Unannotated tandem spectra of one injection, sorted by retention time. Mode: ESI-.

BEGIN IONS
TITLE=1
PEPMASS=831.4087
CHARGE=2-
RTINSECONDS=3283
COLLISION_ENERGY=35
1292.7275 4
1275.3302 3
1274.5992 8
1270.6376 5
1252.6953 3
822.4879 60
814.0579 19
813.4255 100
812.2646 6
791.4562 8
769.4647 5
767.1674 8
748.8628 8
739.9749 5
701.4863 47
699.1071 6
693.4280 3
692.4742 14
645.8305 3
643.5933 3
580.3858 22
374.1946 6
END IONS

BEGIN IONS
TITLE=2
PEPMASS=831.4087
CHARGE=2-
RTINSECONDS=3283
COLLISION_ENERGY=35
1274.6073 7
822.4933 100
814.0978 15
813.4186 66
701.5401 48
692.8349 3
692.2215 2
643.5439 4
636.9799 2
634.5696 2
580.5237 16
END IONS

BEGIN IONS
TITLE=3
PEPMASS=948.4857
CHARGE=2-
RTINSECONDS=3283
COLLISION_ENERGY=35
1374.7653 8
1373.7141 26
1203.4419 10
1106.5785 21
1033.6428 7
961.4722 12
960.4543 28
936.6606 11
932.0069 8
931.0266 16
928.1478 9
927.5206 21
919.5921 32
918.5284 100
863.5068 21
823.1320 7
807.8676 17
790.4437 27
773.4338 10
687.1597 6
686.4843 34
505.3337 7
END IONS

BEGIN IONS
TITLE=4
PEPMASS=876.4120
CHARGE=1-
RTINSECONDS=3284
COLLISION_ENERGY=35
858.3985 27
832.4940 5
814.5309 3
747.4859 100
632.4382 19
415.3961 3
317.1080 3
END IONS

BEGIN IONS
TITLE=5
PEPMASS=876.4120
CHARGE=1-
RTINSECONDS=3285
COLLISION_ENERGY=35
859.3318 11
858.3591 31
833.5742 3
832.4732 4
814.4614 3
748.5209 42
747.4539 100
633.4641 7
632.3538 18
487.3102 5
415.2065 3
317.0981 3
END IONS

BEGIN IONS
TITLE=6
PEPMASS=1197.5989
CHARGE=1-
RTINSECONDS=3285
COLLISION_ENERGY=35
1179.5862 100
1135.6263 4
1032.4465 25
988.6128 12
822.5406 6
821.4265 19
804.5159 2
803.5534 3
733.3918 10
715.4181 2
489.2967 4
374.2582 7
END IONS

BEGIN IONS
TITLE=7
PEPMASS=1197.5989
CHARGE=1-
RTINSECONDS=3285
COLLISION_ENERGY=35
1180.5576 61
1179.5928 100
1136.5646 4
1135.6133 6
1033.5490 13
1032.4900 27
989.5701 7
988.4254 9
950.5436 2
903.5648 3
823.6418 3
822.4542 14
821.4492 23
804.4748 4
803.5459 4
734.5342 5
733.4504 14
715.5447 3
577.4889 2
489.2806 6
392.2845 4
374.2429 8
END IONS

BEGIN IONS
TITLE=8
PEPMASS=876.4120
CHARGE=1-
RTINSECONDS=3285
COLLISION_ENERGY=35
860.4678 9
859.4190 33
833.5097 5
815.4299 4
749.4411 30
748.4288 100
747.4343 16
634.5010 4
633.3520 16
632.4246 5
487.3731 3
317.0914 3
END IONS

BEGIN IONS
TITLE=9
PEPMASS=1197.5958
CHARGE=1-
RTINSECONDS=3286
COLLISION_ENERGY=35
1179.6377 100
1135.6509 7
1032.4728 28
988.5878 12
903.5394 2
822.5898 6
821.4923 22
804.5014 4
803.5055 3
733.5189 12
715.3931 4
707.4266 2
689.5469 2
489.3731 5
392.2440 2
374.3037 8
END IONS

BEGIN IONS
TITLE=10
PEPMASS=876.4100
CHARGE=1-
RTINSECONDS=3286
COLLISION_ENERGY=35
858.4632 28
832.5383 5
814.4834 5
747.4229 100
632.3789 18
487.3452 4
415.3902 4
317.1505 3
END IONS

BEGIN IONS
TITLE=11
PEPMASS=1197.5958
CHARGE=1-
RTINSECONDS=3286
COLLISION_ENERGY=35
1180.5671 64
1179.5331 100
1136.6172 2
1135.7141 5
1033.5872 12
1032.4369 25
989.5259 6
988.5234 11
903.4635 3
823.5548 2
822.4531 18
821.4970 24
804.6503 5
803.6703 2
734.5671 6
733.4768 11
715.6121 3
689.4393 2
489.3428 6
392.2035 3
374.3216 9
348.2852 2
END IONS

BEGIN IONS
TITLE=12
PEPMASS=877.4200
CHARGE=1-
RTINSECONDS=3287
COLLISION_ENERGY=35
859.3729 11
858.3885 25
832.4960 3
814.5350 3
748.4271 35
747.4414 100
633.3787 6
632.3680 16
614.4272 2
487.3087 3
415.4142 3
317.1261 4
END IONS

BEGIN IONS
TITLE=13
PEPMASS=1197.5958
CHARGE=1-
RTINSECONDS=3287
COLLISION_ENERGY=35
1181.5605 33
1180.5409 100
1137.6372 2
1136.6442 3
1034.5034 6
1033.4534 25
1032.5874 3
990.7268 2
989.6428 9
988.6543 3
823.4381 6
822.4459 20
821.4106 6
804.5127 3
734.3998 10
733.4865 6
715.4882 2
490.3436 3
489.4166 4
392.1803 3
375.3193 3
374.3030 5
END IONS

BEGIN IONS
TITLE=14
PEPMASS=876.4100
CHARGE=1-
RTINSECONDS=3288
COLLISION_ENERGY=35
858.3795 23
832.5641 5
814.4771 3
747.5160 100
632.4440 21
558.4243 2
487.3157 3
415.4034 3
317.1772 3
END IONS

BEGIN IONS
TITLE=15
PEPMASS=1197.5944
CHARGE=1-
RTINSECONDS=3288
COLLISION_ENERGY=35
1181.5878 32
1180.5432 100
1136.6967 4
1034.5566 5
1033.5986 20
1032.8738 9
990.5314 2
989.6108 7
823.5370 8
822.4901 16
821.5424 8
805.5746 2
804.6014 4
734.4234 10
733.4081 4
716.4276 3
490.3410 2
489.2660 4
375.2729 2
374.3011 4
END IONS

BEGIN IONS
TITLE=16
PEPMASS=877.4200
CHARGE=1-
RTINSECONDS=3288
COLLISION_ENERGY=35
859.4690 13
858.4070 29
833.5354 3
832.4639 4
814.4852 3
748.4572 45
747.4534 100
633.4436 7
632.3473 19
487.4032 5
415.2941 2
317.0924 5
END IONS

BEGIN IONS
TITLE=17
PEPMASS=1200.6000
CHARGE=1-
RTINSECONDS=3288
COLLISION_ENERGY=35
1182.5726 23
1181.5592 100
1137.5167 5
1035.5905 4
1034.5061 19
1033.5441 5
990.5515 7
989.5179 3
824.4826 5
823.5144 15
822.5035 10
821.5902 3
805.4875 3
735.4255 4
734.5024 7
733.5295 3
490.3795 3
375.2370 4
374.2312 3
END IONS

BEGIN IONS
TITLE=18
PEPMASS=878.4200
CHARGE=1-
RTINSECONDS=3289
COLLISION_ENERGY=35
860.3790 14
859.4120 31
834.5353 3
833.6083 4
815.4538 3
749.4180 46
748.4357 100
747.4783 18
634.5285 5
633.4203 15
632.3464 7
615.3113 2
487.4135 2
415.3568 3
318.2326 3
317.0315 4
END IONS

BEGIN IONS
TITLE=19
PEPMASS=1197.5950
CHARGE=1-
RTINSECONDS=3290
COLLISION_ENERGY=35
1181.5630 35
1180.5183 100
1136.6614 5
1034.5297 4
1033.4786 26
1032.4150 3
990.6169 3
989.5175 10
823.4964 12
822.5027 17
821.4017 7
734.3983 7
733.4250 4
716.4506 2
490.3190 2
489.3192 4
374.2211 6
END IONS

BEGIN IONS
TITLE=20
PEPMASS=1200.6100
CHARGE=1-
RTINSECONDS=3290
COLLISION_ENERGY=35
1182.6322 24
1181.5643 100
1137.5298 5
1035.4673 4
1034.4174 20
1033.4396 7
990.4875 8
989.6454 5
824.4760 5
823.4711 16
822.4866 10
821.6289 4
805.7943 2
735.5205 6
734.4153 5
489.3321 3
375.2495 3
374.2154 3
END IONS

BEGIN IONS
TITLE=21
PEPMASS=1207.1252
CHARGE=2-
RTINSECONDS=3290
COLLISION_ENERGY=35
1983.7703 100
1163.6448 3
1162.5964 11
END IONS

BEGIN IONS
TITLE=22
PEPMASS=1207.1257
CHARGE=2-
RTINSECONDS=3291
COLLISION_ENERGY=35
1988.6320 7
1984.4905 4
1981.1810 7
1974.9650 6
1959.8113 7
1959.1404 6
1954.4052 5
1953.2308 6
1951.7142 9
1656.5535 27
1187.8914 15
1186.1517 15
1177.4254 12
1164.5564 18
1163.6752 100
1101.3413 18
1093.6353 14
1075.1007 5
1032.0243 12
981.3801 4
719.6364 10
450.5197 6
END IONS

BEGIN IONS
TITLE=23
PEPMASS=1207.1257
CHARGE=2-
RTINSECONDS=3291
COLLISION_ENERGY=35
1988.8112 3
1959.2781 3
1958.1160 2
1955.9290 3
1953.1482 3
1188.6465 14
1185.3081 5
1175.1288 17
1162.6023 100
1161.4380 3
1084.6763 2
924.8433 2
791.5461 2
682.2689 2
626.6160 4
497.9014 5
END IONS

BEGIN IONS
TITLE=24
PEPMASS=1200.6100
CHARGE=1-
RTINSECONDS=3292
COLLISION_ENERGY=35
1182.7068 21
1181.5907 100
1137.6382 3
1035.5547 5
1034.5409 18
1033.6188 7
990.6943 5
990.0166 5
824.5358 5
823.5607 13
822.6210 8
821.7249 3
805.5789 2
735.5409 4
734.5019 6
717.4474 2
490.3705 2
489.2698 2
375.3108 3
374.1448 4
END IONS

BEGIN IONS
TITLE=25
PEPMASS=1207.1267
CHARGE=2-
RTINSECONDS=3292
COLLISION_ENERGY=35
1999.8459 100
1184.4255 3
1163.8541 12
1162.6311 26
517.5618 4
END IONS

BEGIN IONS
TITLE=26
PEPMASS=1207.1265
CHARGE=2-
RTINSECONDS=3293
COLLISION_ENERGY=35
1997.0555 2
1994.9774 4
1994.3448 100
1186.8727 5
1184.4663 14
1162.6123 80
1161.5623 5
1108.9032 3
1056.8723 2
956.3546 3
867.6021 3
791.6583 5
745.3497 4
END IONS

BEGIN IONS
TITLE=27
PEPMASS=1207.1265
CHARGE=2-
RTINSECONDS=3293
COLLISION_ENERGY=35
1992.4636 6
1971.7758 10
1943.8046 10
1940.8287 16
1922.6105 6
1192.8040 8
1190.6277 26
1189.6255 46
1188.1464 7
1177.7479 18
1167.6954 63
1163.8145 100
1101.8079 21
1101.1731 5
1093.8174 7
1076.3376 13
744.2302 18
729.5010 9
725.6217 10
695.4982 9
596.3895 6
530.5413 9
END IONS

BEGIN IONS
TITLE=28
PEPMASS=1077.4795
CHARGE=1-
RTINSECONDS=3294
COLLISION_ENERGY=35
1059.4218 100
1055.7083 3
1041.1122 4
1017.4014 4
997.4524 87
979.6384 6
903.3481 2
END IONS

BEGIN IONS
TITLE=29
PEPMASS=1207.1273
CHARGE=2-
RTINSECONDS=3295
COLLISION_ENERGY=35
1992.5637 3
1912.9091 2
1189.6810 5
1187.0994 16
1163.6414 32
1162.6012 100
1128.4309 3
1126.8098 4
1041.7539 12
943.7230 2
859.5204 10
615.4178 7
END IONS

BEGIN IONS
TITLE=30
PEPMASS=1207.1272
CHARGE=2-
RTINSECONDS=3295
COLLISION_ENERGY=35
1977.8468 3
1965.6819 4
1944.3875 100
1920.1404 9
1188.5114 3
1162.6289 8
1135.3737 3
842.6237 2
END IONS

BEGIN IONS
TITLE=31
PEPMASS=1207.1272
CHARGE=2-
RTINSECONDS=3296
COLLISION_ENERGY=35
1999.9587 38
1970.1224 15
1938.1920 36
1917.8083 9
1857.5486 12
1189.4846 56
1185.4697 79
1177.7036 30
1164.5521 44
1163.7708 100
1161.7034 27
1146.4846 42
1093.9523 57
1054.6482 12
1032.5271 51
1017.6450 9
983.4489 24
980.5978 16
848.7310 13
671.5504 20
665.3778 11
554.1127 10
END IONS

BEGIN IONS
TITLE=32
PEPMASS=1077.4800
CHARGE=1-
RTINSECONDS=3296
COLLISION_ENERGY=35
1059.3928 100
1041.3690 6
1017.3578 5
1015.4963 2
997.4561 93
979.5825 6
945.6624 2
903.5408 3
END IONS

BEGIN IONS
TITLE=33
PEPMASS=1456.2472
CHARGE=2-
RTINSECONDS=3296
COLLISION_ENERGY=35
1438.3241 23
1434.1439 2
1425.0441 18
1416.1364 77
1407.1305 3
1395.3228 2
1394.1676 100
1385.1406 12
1379.2668 11
1372.1653 31
1363.2354 9
1357.2529 19
1104.0898 2
END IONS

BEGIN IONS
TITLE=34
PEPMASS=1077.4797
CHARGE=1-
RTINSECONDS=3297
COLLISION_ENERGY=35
1059.3650 98
1041.5449 5
1017.3672 5
1015.5133 4
997.4973 100
979.5146 6
945.5569 2
903.4875 4
END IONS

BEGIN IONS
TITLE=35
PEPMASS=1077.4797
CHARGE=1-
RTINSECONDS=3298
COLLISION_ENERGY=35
1060.4850 73
1059.3804 100
1042.5073 4
1041.4343 5
1017.6597 3
1016.6941 3
999.4561 3
998.4905 65
997.4817 84
987.4578 3
980.5337 4
979.5967 5
945.5889 2
903.4838 2
END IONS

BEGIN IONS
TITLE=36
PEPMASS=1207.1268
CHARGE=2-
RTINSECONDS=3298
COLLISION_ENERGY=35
1985.9880 12
1982.2532 73
1976.7350 29
1960.8317 14
1952.3551 15
1913.9540 13
1898.2567 14
1191.5173 23
1186.0830 100
1173.7930 12
1164.3937 32
1163.5925 95
948.7084 12
909.7731 11
844.6301 12
794.5959 29
774.7829 20
683.8071 21
682.5246 47
602.3514 40
517.4474 14
507.4479 17
END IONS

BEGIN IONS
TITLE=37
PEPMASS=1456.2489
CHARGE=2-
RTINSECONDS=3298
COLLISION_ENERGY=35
1438.3105 21
1434.1924 9
1425.1274 19
1416.9528 3
1416.1466 70
1407.1130 4
1394.1776 100
1385.1445 10
1379.2107 7
1372.2595 36
1363.2067 10
1357.1927 18
END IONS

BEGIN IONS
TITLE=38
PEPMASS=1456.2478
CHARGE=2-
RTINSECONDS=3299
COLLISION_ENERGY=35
1438.6442 15
1434.6537 3
1425.5651 17
1416.5715 67
1407.5441 3
1401.5989 2
1394.5834 100
1385.6194 13
1379.6318 10
1372.6263 28
1363.6029 9
1357.6635 15
END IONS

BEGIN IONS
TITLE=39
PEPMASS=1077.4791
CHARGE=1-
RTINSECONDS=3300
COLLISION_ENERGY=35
1060.4158 100
1059.4169 71
1042.4341 6
1041.3866 3
1018.4124 3
1017.5884 3
1016.6211 4
1015.5294 2
1000.5640 3
998.5148 98
997.5079 59
980.4712 6
979.4387 4
945.7269 3
904.6477 3
903.6053 3
END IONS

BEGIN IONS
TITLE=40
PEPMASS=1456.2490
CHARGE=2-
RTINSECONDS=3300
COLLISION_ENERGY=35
1438.8368 6
1438.0837 23
1434.0900 6
1425.1173 13
1416.9418 2
1416.0538 60
1407.1880 5
1394.1587 100
1385.1042 11
1379.1379 11
1372.1603 23
1363.1521 12
1357.1471 19
END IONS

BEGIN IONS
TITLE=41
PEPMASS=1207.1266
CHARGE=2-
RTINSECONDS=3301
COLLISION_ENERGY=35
1963.7162 16
1865.2249 16
1852.8806 100
1191.2832 25
1190.2686 44
1186.0730 44
1185.2462 52
1179.0608 47
1164.6265 45
1163.7803 31
1093.4185 50
1032.4410 21
998.4943 19
961.7708 22
940.5438 17
927.5377 23
901.4125 17
863.8232 28
683.4504 21
681.7335 19
511.4849 19
507.5272 20
END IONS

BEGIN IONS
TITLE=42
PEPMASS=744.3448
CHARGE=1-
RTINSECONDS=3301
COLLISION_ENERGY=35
726.2435 16
708.4291 3
684.4391 7
682.4942 28
664.4686 100
640.4000 84
638.4340 2
613.4886 3
612.7375 2
570.5031 6
471.4678 4
END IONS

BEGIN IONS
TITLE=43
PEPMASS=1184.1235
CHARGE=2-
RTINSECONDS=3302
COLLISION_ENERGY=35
1804.2225 4
1391.6208 4
1361.5912 10
1264.6394 7
1169.1665 100
1166.1511 14
1160.7700 8
1160.0748 28
1154.7605 5
1154.1050 70
1133.6414 6
1121.6188 6
1111.2384 2
1103.2185 3
1073.6060 9
1063.1641 2
976.6193 9
534.4161 3
END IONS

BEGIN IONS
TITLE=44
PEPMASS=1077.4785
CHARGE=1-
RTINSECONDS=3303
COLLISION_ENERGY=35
1060.3834 54
1059.4114 100
1042.5725 2
1041.4139 5
1018.4929 2
1017.4430 5
1015.5258 3
999.4023 2
998.5356 43
997.5239 85
980.4905 3
979.4614 5
945.5746 3
903.5713 3
END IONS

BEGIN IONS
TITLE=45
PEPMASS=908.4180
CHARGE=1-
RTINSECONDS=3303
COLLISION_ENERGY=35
890.6116 5
864.4247 3
802.4548 13
780.5136 2
650.3629 19
630.4125 17
538.3000 3
537.3203 100
431.3712 5
387.1843 4
277.1536 11
END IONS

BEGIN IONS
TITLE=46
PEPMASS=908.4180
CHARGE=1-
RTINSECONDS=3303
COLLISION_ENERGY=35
891.5016 2
890.4246 6
803.5278 6
802.4705 10
798.4785 2
797.4400 2
758.4315 3
651.4804 9
650.3716 20
648.4178 2
631.4069 6
630.4046 17
621.3657 4
538.4058 30
537.3156 100
484.4172 3
431.3527 7
388.4390 3
387.2936 5
277.2238 16
END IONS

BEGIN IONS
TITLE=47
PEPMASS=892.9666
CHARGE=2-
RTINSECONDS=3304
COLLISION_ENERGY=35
1411.7001 4
1410.7174 5
1394.7413 3
1393.7032 5
1374.6317 6
1373.7112 11
998.5350 3
884.0931 9
875.3201 2
861.9716 3
810.7855 5
808.2458 8
799.4025 4
788.8375 4
750.4174 2
695.5377 5
687.1790 76
686.4620 100
677.6497 8
568.2209 4
374.2354 7
339.3431 3
END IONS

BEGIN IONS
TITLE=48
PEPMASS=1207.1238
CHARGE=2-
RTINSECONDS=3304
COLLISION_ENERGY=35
1978.1229 100
1191.1138 4
1190.4600 34
1189.6339 12
1186.2930 6
1178.8931 5
1177.6047 5
1166.7853 4
1164.7766 4
1163.9294 19
1109.6624 4
1093.6537 6
1017.9700 5
962.6226 6
946.6694 6
794.6700 5
752.5796 7
683.6217 13
682.5577 7
681.5250 3
569.1641 7
453.3078 4
END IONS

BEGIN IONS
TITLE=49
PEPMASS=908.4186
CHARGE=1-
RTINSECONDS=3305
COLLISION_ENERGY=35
890.5541 4
864.4699 2
802.4141 12
797.4443 3
758.4737 3
650.3751 19
648.2607 2
630.3527 18
538.4436 5
537.3213 100
484.4285 2
431.3344 7
387.3017 4
277.0693 12
END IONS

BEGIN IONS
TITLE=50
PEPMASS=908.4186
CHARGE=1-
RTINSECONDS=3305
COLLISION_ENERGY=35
891.5328 2
890.4460 6
803.5792 5
802.4259 12
797.4698 2
758.4495 3
651.4962 6
650.3976 21
631.4865 7
630.3372 16
621.4127 2
538.3409 25
537.2918 100
484.3785 3
431.2819 7
387.3095 6
277.1991 12
END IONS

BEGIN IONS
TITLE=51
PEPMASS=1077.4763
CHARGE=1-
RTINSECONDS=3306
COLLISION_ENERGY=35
1061.4490 29
1060.4050 100
1042.3699 4
1018.5293 5
1016.4473 4
1000.5697 2
999.4900 23
998.5413 73
997.9076 9
980.4778 4
946.5453 2
904.5652 3
END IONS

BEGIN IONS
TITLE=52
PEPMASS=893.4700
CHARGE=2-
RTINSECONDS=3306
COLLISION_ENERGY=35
1411.7147 3
1410.6766 5
1394.7826 3
1393.7831 5
1374.6943 5
1373.6902 6
884.0411 4
862.3088 2
808.1766 8
799.2622 2
695.6492 3
687.5921 8
686.7064 100
677.3588 2
374.2278 7
END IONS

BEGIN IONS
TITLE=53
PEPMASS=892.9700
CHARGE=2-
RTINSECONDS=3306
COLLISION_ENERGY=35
1411.8898 3
1410.6952 3
1393.6862 4
1374.7290 3
1373.6425 6
998.5950 2
997.4814 3
875.3488 2
862.1417 4
808.2015 6
755.2538 2
695.5816 3
686.6155 100
677.8948 5
374.2870 5
339.2544 2
END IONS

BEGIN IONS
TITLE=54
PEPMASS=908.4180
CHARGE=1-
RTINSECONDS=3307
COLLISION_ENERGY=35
890.5410 5
864.5231 2
802.4763 16
797.5740 4
780.3503 3
758.5650 5
650.4012 23
630.3504 19
621.4528 3
538.2451 7
537.3188 100
484.5016 2
431.2857 8
387.2377 7
277.1082 13
END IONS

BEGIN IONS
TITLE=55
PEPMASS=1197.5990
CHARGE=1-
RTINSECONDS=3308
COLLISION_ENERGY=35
1179.6228 100
1135.7454 4
1032.4309 20
988.4138 10
822.5353 6
821.4617 21
804.4654 3
733.5389 11
489.3344 5
392.1826 3
374.2764 7
END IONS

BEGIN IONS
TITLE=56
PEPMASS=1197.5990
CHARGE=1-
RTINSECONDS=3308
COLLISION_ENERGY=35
1180.6541 59
1179.5890 100
1136.6678 3
1135.4811 3
1033.5131 12
1032.4164 28
989.6643 5
988.6421 12
950.5786 4
823.4404 3
822.4490 13
821.4689 23
804.5372 3
803.6728 3
734.5272 5
733.4481 14
715.4030 3
707.5526 3
489.3524 6
392.1829 6
374.1737 8
END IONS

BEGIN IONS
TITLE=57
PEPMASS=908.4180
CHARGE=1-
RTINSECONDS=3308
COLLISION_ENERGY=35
891.3585 2
890.3523 4
803.4065 5
802.4475 11
797.5234 2
651.5494 6
650.4050 22
631.4704 5
630.3871 17
621.4219 3
538.3494 26
537.3185 100
484.3600 2
431.2949 7
387.2963 5
277.3053 11
END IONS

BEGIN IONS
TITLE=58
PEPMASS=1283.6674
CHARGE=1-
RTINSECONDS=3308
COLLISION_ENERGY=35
1265.6364 55
1264.9878 3
1168.6018 100
1150.4875 6
1062.5756 13
1054.5076 9
941.4398 2
867.4695 2
836.4998 6
721.4678 5
560.3247 3
END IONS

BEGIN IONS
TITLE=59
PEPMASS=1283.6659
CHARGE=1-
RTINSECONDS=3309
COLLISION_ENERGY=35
1265.5586 56
1168.5677 100
1150.6018 7
1062.5723 13
1054.5737 10
941.6019 3
867.5493 2
836.4418 6
721.4103 6
690.4988 3
560.4465 3
END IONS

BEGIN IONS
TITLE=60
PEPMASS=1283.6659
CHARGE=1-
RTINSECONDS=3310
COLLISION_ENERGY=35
1266.5758 36
1265.5591 65
1261.5500 2
1169.6216 65
1168.6365 100
1151.6747 6
1150.5957 8
1063.6875 7
1062.6213 13
1055.5507 6
1054.5233 7
999.5901 3
941.4346 3
867.5754 3
861.6143 2
837.6833 3
836.4828 5
721.4740 5
690.3911 4
560.4642 4
477.4325 3
END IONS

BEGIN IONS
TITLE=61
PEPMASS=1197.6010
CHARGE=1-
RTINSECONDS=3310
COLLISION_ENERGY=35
1179.5493 100
1135.5840 5
1032.5667 22
1031.9529 3
988.5433 10
950.6017 4
822.4686 9
821.4890 22
804.5405 5
803.5093 4
733.4349 10
715.3534 4
707.4943 2
577.4635 2
489.3613 3
392.2332 2
374.3251 8
END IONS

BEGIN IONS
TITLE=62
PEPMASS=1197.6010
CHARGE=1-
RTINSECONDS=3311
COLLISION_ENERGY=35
1180.5138 65
1179.5780 100
1136.5708 3
1135.6375 6
1033.5225 14
1032.4810 31
989.5710 3
988.4666 12
951.6438 3
822.5028 13
821.4458 25
804.5494 4
803.4781 3
734.4543 5
733.4279 17
715.3920 2
707.1785 2
489.3500 8
392.2120 5
374.2011 9
END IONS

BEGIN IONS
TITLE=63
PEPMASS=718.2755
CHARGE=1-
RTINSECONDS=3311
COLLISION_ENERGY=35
700.1965 11
682.3212 6
656.3485 4
638.3907 100
614.3902 6
END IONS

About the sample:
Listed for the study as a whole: food metagenome, blank sample
Instrument: LTQ-FT (Thermo Fisher Scientific)
Sample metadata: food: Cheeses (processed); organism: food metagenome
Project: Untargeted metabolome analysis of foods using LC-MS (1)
